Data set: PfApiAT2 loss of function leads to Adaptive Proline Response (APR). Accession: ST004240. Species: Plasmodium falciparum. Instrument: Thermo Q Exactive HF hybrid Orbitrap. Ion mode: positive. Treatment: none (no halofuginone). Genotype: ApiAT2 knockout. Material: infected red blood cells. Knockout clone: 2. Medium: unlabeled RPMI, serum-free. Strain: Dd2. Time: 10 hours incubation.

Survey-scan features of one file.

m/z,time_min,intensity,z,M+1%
601.439,6.05,7.9e5,2,65
727.449,6.05,3.2e5,2,75
141.958,6.06,2.7e6,1,3
182.985,6.06,2.5e6,1,6
137.045,6.06,1.6e6,-,-
159.969,6.06,9.5e5,-,-
172.956,6.06,6.5e5,-,-
104.107,6.06,6.1e5,-,-
113.964,6.06,3.8e5,-,-
131.930,6.06,3.8e5,-,-
80.948,6.06,3.7e5,-,-
203.139,6.07,1.8e6,1,12
152.056,6.07,3.9e5,-,-
439.277,6.07,2.7e5,2,40
230.140,6.07,2.5e6,1,14
83.060,6.07,1.2e6,-,-
580.360,6.07,3.5e5,-,-
557.347,6.09,1.2e6,2,66
102.128,6.09,1.5e6,-,-
455.188,6.10,2.7e6,1,17
124.087,6.10,1.4e6,-,-
186.215,6.10,8.2e5,-,-
146.980,6.11,2.1e6,-,-
637.467,6.11,1.4e6,2,74
228.098,6.11,1.1e6,1,9
118.065,6.11,8.8e5,-,-
287.146,6.11,2.1e6,-,-
83.060,6.11,1.2e6,-,-
250.079,6.12,1.2e6,1,14
186.230,6.13,8.4e5,-,-
338.341,6.13,5.0e5,-,-
477.170,6.13,4.6e5,1,22
653.405,6.13,9.1e5,2,78
121.966,6.13,9.1e5,-,-
103.956,6.13,7.8e5,-,-
187.144,6.13,4.8e5,-,-
353.935,6.13,5.6e5,-,-
123.964,6.14,4.5e5,-,-
105.954,6.14,3.8e5,-,-
552.329,6.14,3.5e5,1,37
163.133,6.16,1.6e6,-,-
131.162,6.16,2.6e6,-,-
749.461,6.16,2.7e5,2,47
102.128,6.18,2.0e6,-,-
141.958,6.18,1.8e6,-,-
437.235,6.18,4.1e5,1,24
83.060,6.18,1.4e6,-,-
432.280,6.18,7.5e5,-,-
623.451,6.18,6.5e5,2,80
369.383,6.19,5.4e5,1,33
141.958,6.21,1.8e6,-,-
186.229,6.21,7.2e5,-,-
159.969,6.21,6.6e5,-,-
214.100,6.21,3.0e5,-,-
338.341,6.21,2.9e5,-,-
126.022,6.22,4.3e5,-,-
490.279,6.22,6.7e5,-,-
530.324,6.22,4.4e5,1,28
214.079,6.22,3.3e5,-,-
214.080,6.22,3.1e5,-,-
186.215,6.22,7.9e5,-,-
118.065,6.22,7.9e5,-,-
187.218,6.23,3.6e5,-,-
356.242,6.23,1.3e6,-,-
659.481,6.23,1.1e6,2,74
579.361,6.23,1.0e6,2,64
186.213,6.23,7.8e5,-,-
528.308,6.23,5.5e5,1,32
239.106,6.25,3.9e5,-,-
174.160,6.25,3.7e5,-,-
116.071,6.25,2.9e5,-,-
357.246,6.25,3.3e5,-,-
502.292,6.26,1.4e6,1,24
137.046,6.26,5.9e5,-,-
272.258,6.26,4.2e5,-,-
697.209,6.26,3.1e5,-,-
186.230,6.27,7.2e5,-,-
675.417,6.27,6.1e5,2,80
140.143,6.27,5.0e5,-,-
187.218,6.27,3.4e5,-,-
83.060,6.27,1.6e6,1,5
172.956,6.27,9.8e5,-,-
131.930,6.27,5.5e5,-,-
174.953,6.27,2.7e5,-,-
159.969,6.28,1.7e6,-,-
480.308,6.28,6.5e5,1,26
98.512,6.28,5.5e5,-,-
113.964,6.28,5.3e5,-,-
138.995,6.28,3.9e5,-,-
184.986,6.29,7.3e5,-,-
186.981,6.29,3.1e5,-,-
494.290,6.30,2.9e5,1,42
186.213,6.30,7.4e5,-,-
645.465,6.30,6.9e5,1,25
163.133,6.30,1.6e6,-,-
300.325,6.31,4.0e5,-,-
645.967,6.32,3.8e5,-,-
104.107,6.32,6.9e5,-,-
482.324,6.33,8.7e5,1,27
174.160,6.33,2.9e5,-,-
83.060,6.33,1.5e6,-,-
108.081,6.33,7.3e5,-,-
252.195,6.33,5.7e5,-,-
187.218,6.33,3.8e5,-,-
186.213,6.34,6.6e5,-,-
682.496,6.34,2.7e5,1,20
186.233,6.35,4.9e5,-,-
144.138,6.35,3.5e5,-,-
83.060,6.36,1.4e6,-,-
681.493,6.36,8.9e5,2,70
171.185,6.36,3.2e5,-,-
102.128,6.36,2.8e6,-,-
601.374,6.36,6.1e5,2,68
697.932,6.37,2.7e5,-,-
101.071,6.37,8.3e5,-,-
108.081,6.38,8.3e5,1,8
101.071,6.39,1.1e6,-,-
310.036,6.39,2.8e5,-,-
697.430,6.39,3.9e5,1,38
282.206,6.40,3.2e5,-,-
454.292,6.41,8.1e5,1,23
263.087,6.41,2.8e5,-,-
667.478,6.42,3.6e5,2,96
476.306,6.42,6.4e5,1,23
247.166,6.42,3.3e5,-,-
187.218,6.42,2.7e5,-,-
165.113,6.43,1.2e6,-,-
146.165,6.43,1.0e6,1,8
146.154,6.43,9.1e5,-,-
407.412,6.43,8.2e5,1,31
369.084,6.43,5.4e5,-,-
104.107,6.43,4.6e5,-,-
75.100,6.43,7.4e5,-,-
111.092,6.44,2.7e5,-,-
131.163,6.45,7.3e5,-,-
101.071,6.45,1.6e6,-,-
703.506,6.45,6.0e5,2,89
102.128,6.46,3.0e6,-,-
139.123,6.46,2.9e5,1,11
125.107,6.47,4.9e5,-,-
100.112,6.47,3.5e5,-,-
118.065,6.47,8.4e5,-,-
156.138,6.48,4.9e5,-,-
181.026,6.48,3.9e5,-,-
143.154,6.48,3.0e5,-,-
83.060,6.49,1.1e6,-,-
623.386,6.49,4.4e5,2,70
100.112,6.49,3.1e5,-,-
171.149,6.50,8.4e5,-,-
146.154,6.50,6.6e5,-,-
118.086,6.50,4.4e5,1,7
101.071,6.50,2.0e6,-,-
87.055,6.50,2.8e5,-,-
116.107,6.52,3.4e5,-,-
101.071,6.53,2.0e6,1,5
186.214,6.53,4.8e5,-,-
689.490,6.53,3.5e5,1,25
108.081,6.54,7.2e5,-,-
186.215,6.54,4.6e5,-,-
794.604,6.54,1.7e6,1,54
147.076,6.54,1.1e6,-,-
780.631,6.54,3.9e5,1,56
92.731,6.54,3.8e5,-,-
792.588,6.55,9.9e5,1,53
508.290,6.55,2.2e6,1,32
164.092,6.55,4.9e5,-,-
186.218,6.55,4.9e5,-,-
725.519,6.55,3.5e5,2,64
155.154,6.55,3.3e5,1,12
790.573,6.56,4.9e5,1,44
214.085,6.56,5.7e5,-,-
90.176,6.56,4.5e5,-,-
92.732,6.57,7.4e5,-,-
92.844,6.57,3.8e5,-,-
92.730,6.57,2.8e5,-,-
214.079,6.58,2.9e5,-,-
766.572,6.58,2.3e6,1,47
90.065,6.58,1.8e6,-,-
102.128,6.58,1.6e6,-,-
92.956,6.58,1.2e6,-,-
89.953,6.58,8.5e5,-,-
90.177,6.58,8.2e5,-,-
90.064,6.58,6.5e5,-,-
89.617,6.58,5.9e5,-,-
93.068,6.58,5.6e5,-,-
92.954,6.58,4.2e5,-,-
130.159,6.58,2.3e6,-,-
114.066,6.58,1.1e6,-,-
90.175,6.59,2.9e5,-,-
89.953,6.60,1.1e6,-,-
89.951,6.60,4.6e5,-,-
474.357,6.60,3.5e5,1,33
86.950,6.60,1.1e6,-,-
796.618,6.60,9.7e5,1,62
89.618,6.60,8.7e5,-,-
86.949,6.60,4.2e5,-,-
89.729,6.60,4.2e5,-,-
89.616,6.60,3.9e5,-,-
764.557,6.60,2.9e5,1,57
796.582,6.61,2.5e6,1,56
89.841,6.61,2.3e6,-,-
89.840,6.61,1.1e6,-,-
90.289,6.61,4.6e5,-,-
772.618,6.61,4.6e5,1,51
794.567,6.61,1.8e6,1,55
89.953,6.61,1.2e6,-,-
140.143,6.61,8.8e5,1,18
770.602,6.61,6.5e5,1,44
752.555,6.61,3.7e5,1,37
778.571,6.61,3.1e5,-,-
87.175,6.62,4.0e5,-,-
792.551,6.62,3.2e5,1,44
86.727,6.62,6.3e5,-,-
87.397,6.62,3.6e5,-,-
205.097,6.63,2.4e6,1,11
188.070,6.63,2.4e6,1,14
86.951,6.63,1.9e6,-,-
87.622,6.63,1.6e6,-,-
87.062,6.63,8.4e5,-,-
87.734,6.63,7.4e5,-,-
87.061,6.63,3.0e5,-,-
768.588,6.63,1.5e6,1,48
798.598,6.63,1.2e6,1,61
86.838,6.63,3.3e5,-,-
87.733,6.64,1.4e6,-,-
742.573,6.64,1.3e6,1,58
87.510,6.64,1.2e6,-,-
87.733,6.64,5.0e5,-,-
778.538,6.64,4.4e5,1,42
758.603,6.64,4.0e5,1,53
450.357,6.64,4.0e5,1,43
74.096,6.65,3.2e6,-,-
87.399,6.65,3.1e6,-,-
87.397,6.65,1.3e6,-,-
87.174,6.65,1.2e6,-,-
768.551,6.65,5.7e5,-,-
87.173,6.65,3.6e5,-,-
744.589,6.65,2.3e6,1,44
87.510,6.66,1.6e6,-,-
84.507,6.67,7.1e5,-,-
87.734,6.67,3.2e6,-,-
87.510,6.67,2.7e6,-,-
87.175,6.67,2.7e6,-,-
87.621,6.67,2.3e6,-,-
87.397,6.67,2.0e6,-,-
730.573,6.67,1.5e6,1,38
87.286,6.67,1.2e6,-,-
87.846,6.67,6.9e5,-,-
197.152,6.67,4.3e5,-,-
740.557,6.67,3.7e5,-,-
196.648,6.67,3.5e5,-,-
769.555,6.67,3.4e5,-,-
86.177,6.67,2.8e5,-,-
773.586,6.67,2.1e6,-,-
84.619,6.67,2.0e6,-,-
84.507,6.68,2.9e6,-,-
776.606,6.68,1.6e6,-,-
728.558,6.68,3.1e5,1,41
86.065,6.69,6.3e5,-,-
777.609,6.70,3.4e5,-,-
770.567,6.70,1.0e6,1,48
84.731,6.70,1.0e6,-,-
84.284,6.71,2.4e6,-,-
84.283,6.71,8.6e5,-,-
716.557,6.71,4.1e5,1,48
761.658,6.71,6.5e5,-,-
190.144,6.71,7.0e5,-,-
190.395,6.71,3.2e5,-,-
168.906,6.71,2.8e5,-,-
414.357,6.73,4.9e5,-,-
764.597,6.73,1.3e6,-,-
81.393,6.74,1.9e6,-,-
84.060,6.74,5.8e5,-,-
141.958,6.74,3.2e5,-,-
82.951,6.75,8.0e5,-,-
760.640,6.75,7.7e5,1,41
81.392,6.75,6.2e5,-,-
744.588,6.75,6.0e5,-,-
83.062,6.75,3.2e5,-,-
74.096,6.75,1.7e6,-,-
81.505,6.75,1.4e6,-,-
81.729,6.75,1.0e6,-,-
424.341,6.75,4.8e5,1,26
81.840,6.75,3.3e5,-,-
184.073,6.76,2.7e6,1,6
743.540,6.76,5.6e5,-,-
214.079,6.76,3.0e5,-,-
72.081,6.77,3.8e5,-,-
690.541,6.77,2.8e5,-,-
754.534,6.77,1.7e6,1,55
81.505,6.77,1.2e6,-,-
81.170,6.77,5.0e5,-,-
81.840,6.77,4.2e5,-,-
183.640,6.77,3.1e5,-,-
81.729,6.78,2.1e6,-,-
81.616,6.78,2.0e6,-,-
742.536,6.78,1.2e6,-,-
214.085,6.78,5.2e5,-,-
775.564,6.78,4.3e5,-,-
793.615,6.78,1.7e6,1,48
791.599,6.78,1.0e6,1,51
81.728,6.78,8.0e5,-,-
78.502,6.78,4.3e5,-,-
78.502,6.79,1.2e6,-,-
779.599,6.79,4.7e5,1,47
752.516,6.79,3.0e5,1,60
774.561,6.79,8.6e5,-,-
80.060,6.79,7.1e5,-,-
798.563,6.79,4.0e5,-,-
166.086,6.79,2.2e6,-,-
120.081,6.80,1.2e6,-,-
78.614,6.80,6.7e5,-,-
72.081,6.80,4.2e5,-,-
788.543,6.80,3.5e5,-,-
78.279,6.80,3.0e5,-,-
765.584,6.80,1.5e6,1,40
726.503,6.80,4.6e5,1,39
772.546,6.80,3.6e5,-,-
78.613,6.80,2.7e5,-,-
147.076,6.81,9.2e5,-,-
398.326,6.81,3.3e5,-,-
692.521,6.82,2.1e6,1,40
173.130,6.82,1.1e6,-,-
138.127,6.82,7.2e5,-,-
75.100,6.82,5.8e5,-,-
260.106,6.83,9.2e5,1,11
371.326,6.83,4.4e5,1,24
214.081,6.83,2.8e5,-,-
186.218,6.83,4.3e5,-,-
147.076,6.83,2.8e6,-,-
137.046,6.83,5.6e5,-,-
130.050,6.83,4.8e5,-,-
164.092,6.83,4.5e5,-,-
500.838,6.83,4.0e5,1,35
152.056,6.83,2.7e5,-,-
386.326,6.84,5.7e5,1,22
778.593,6.84,6.6e5,-,-
182.985,6.84,4.1e5,-,-
523.855,6.84,2.9e5,-,-
86.096,6.84,2.7e5,-,-
678.505,6.85,3.2e6,1,41
776.577,6.85,7.5e5,1,49
210.050,6.85,4.3e5,-,-
700.487,6.85,3.3e5,1,40
127.125,6.85,2.2e6,1,3
101.071,6.85,1.8e6,-,-
616.175,6.85,3.3e5,1,42
163.133,6.86,1.6e6,-,-
157.110,6.86,3.7e5,-,-
301.284,6.86,3.7e5,-,-
218.100,6.87,1.4e6,1,10
139.131,6.87,1.1e6,-,-
196.118,6.87,3.2e5,1,13
102.128,6.88,1.7e6,-,-
564.358,6.88,3.3e5,1,31
83.060,6.89,6.4e5,-,-
141.958,6.89,4.0e5,-,-
372.310,6.89,6.8e5,1,22
72.081,6.89,4.8e5,-,-
174.149,6.89,2.8e5,1,16
139.131,6.90,2.1e6,-,-
87.055,6.91,3.1e5,-,-
116.107,6.91,2.7e5,-,-
230.140,6.91,5.3e5,-,-
100.112,6.91,2.8e5,-,-
83.060,6.92,7.2e5,-,-
231.170,6.92,4.6e5,-,-
247.166,6.92,3.5e5,-,-
288.289,6.92,3.4e5,-,-
101.071,6.92,2.7e6,1,5
284.331,6.92,2.2e6,1,22
202.216,6.92,1.5e6,-,-
129.139,6.92,1.1e6,-,-
130.086,6.92,1.0e6,-,-
72.081,6.92,5.7e5,-,-
75.100,6.93,1.3e6,-,-
83.060,6.93,7.6e5,-,-
214.079,6.93,3.0e5,-,-
102.128,6.94,1.7e6,-,-
165.054,6.95,1.2e6,1,8
130.086,6.95,1.2e6,1,8
104.107,6.95,6.3e5,-,-
136.075,6.95,5.9e5,1,11
226.045,6.95,4.9e5,1,12
186.214,6.95,3.3e5,-,-
147.168,6.97,8.0e5,1,5
83.060,6.97,6.9e5,-,-
704.484,6.97,5.2e5,1,41
131.162,6.97,4.9e5,-,-
188.228,6.97,3.9e5,-,-
186.230,6.97,3.0e5,-,-
158.154,6.97,4.7e5,1,10
129.139,6.98,1.3e6,1,9
292.132,6.98,8.3e5,1,12
343.295,6.98,9.7e5,1,20
102.128,6.99,1.7e6,-,-
72.081,6.99,5.4e5,-,-
104.107,7.00,1.4e6,-,-
144.982,7.00,5.3e5,-,-
137.046,7.00,5.2e5,-,-
